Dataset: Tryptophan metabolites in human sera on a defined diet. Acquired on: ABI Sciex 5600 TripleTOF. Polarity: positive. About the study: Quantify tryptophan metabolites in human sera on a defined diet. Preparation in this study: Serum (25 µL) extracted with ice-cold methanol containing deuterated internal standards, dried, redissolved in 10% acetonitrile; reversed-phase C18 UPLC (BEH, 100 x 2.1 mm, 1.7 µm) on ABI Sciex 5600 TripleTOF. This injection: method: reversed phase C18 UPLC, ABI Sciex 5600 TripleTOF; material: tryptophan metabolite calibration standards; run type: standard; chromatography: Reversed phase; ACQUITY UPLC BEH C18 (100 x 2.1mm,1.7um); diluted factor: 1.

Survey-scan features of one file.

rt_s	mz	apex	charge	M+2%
812	367.296	1.1e2	-	-
812	139.089	1.1e2	-	-
812	263.161	1.1e2	-	-
812	185.174	1.1e2	-	-
812	209.141	1.1e2	-	-
812	302.182	9.8e1	-	-
812	235.234	9.1e1	-	-
812	225.118	9.1e1	-	-
812	335.226	8.9e1	-	-
812	193.107	8.4e1	-	-
812	356.343	8.4e1	-	-
812	323.298	8.1e1	-	-
812	107.059	8.0e1	-	-
812	133.113	7.6e1	-	-
812	205.182	7.4e1	-	-
817	241.208	1.6e2	-	-
817	214.115	7.5e1	-	-
817	100.120	4.0e1	-	-
821	333.246	8.6e1	-	-
826	266.205	1.1e2	-	-
828	185.135	2.1e2	-	-
828	187.081	2.0e2	-	-
828	171.118	1.9e2	-	-
828	121.113	1.6e2	-	-
828	265.138	1.6e2	-	-
828	351.298	1.4e2	-	-
828	149.109	1.4e2	-	-
828	235.159	1.4e2	-	-
828	225.140	1.4e2	-	-
828	242.147	1.2e2	-	-
828	213.210	1.2e2	-	-
828	239.192	1.1e2	-	-
828	271.184	9.6e1	-	-
828	138.143	9.5e1	-	-
828	203.166	8.8e1	-	-
828	187.002	7.3e1	-	-
828	158.100	7.3e1	-	-
828	111.054	6.9e1	-	-
828	195.158	6.8e1	-	-
828	109.075	6.7e1	-	-
828	110.070	6.1e1	-	-
828	120.093	5.4e1	-	-
830	271.149	1.5e2	-	-
830	429.297	1.5e2	-	-
830	140.108	1.0e2	-	-
830	109.092	8.5e1	-	-
830	111.127	7.9e1	-	-
830	174.100	7.5e1	-	-
830	81.076	5.6e1	-	-
830	81.059	4.1e1	-	-
833	265.212	2.3e2	-	-
833	145.970	1.9e2	-	-
833	113.143	1.5e2	-	-
833	367.219	1.3e2	-	-
833	253.135	1.3e2	-	-
833	237.177	1.2e2	-	-
833	371.148	1.2e2	-	-
833	269.245	1.1e2	-	-
833	163.166	8.6e1	-	-
833	243.916	8.4e1	-	-
833	178.141	8.2e1	-	-
833	179.088	6.7e1	-	-
833	131.131	6.4e1	-	-
835	393.350	2.1e2	-	-
835	209.177	1.8e2	-	-
835	351.223	1.4e2	-	-
835	321.286	1.0e2	-	-
835	209.104	9.1e1	-	-
835	306.201	8.4e1	-	-
835	278.246	8.4e1	-	-
835	130.098	8.0e1	-	-
835	99.053	6.5e1	-	-
835	134.082	4.8e1	-	-
840	145.136	7.2e1	-	-
842	283.210	2.2e2	-	-
842	393.262	1.9e2	-	-
842	443.393	1.6e2	-	-
842	311.189	1.6e2	-	-
842	301.114	1.3e2	-	-
842	487.423	1.2e2	-	-
842	350.298	1.2e2	-	-
842	411.400	1.2e2	-	-
842	185.006	1.1e2	-	-
842	200.116	1.1e2	-	-
842	331.252	1.1e2	-	-
842	128.080	9.4e1	-	-
842	135.094	8.6e1	-	-
842	148.102	7.5e1	-	-
844	339.261	1.2e2	-	-
844	185.111	9.6e1	-	-
844	149.074	7.3e1	-	-
844	223.159	5.6e1	-	-
849	181.107	1.2e2	-	-
849	283.296	1.2e2	-	-
849	325.204	9.4e1	-	-
849	275.143	4.9e1	-	-
851	164.096	8.3e1	-	-
851	178.142	8.2e1	-	-
851	191.129	7.7e1	-	-
851	125.998	5.9e1	-	-
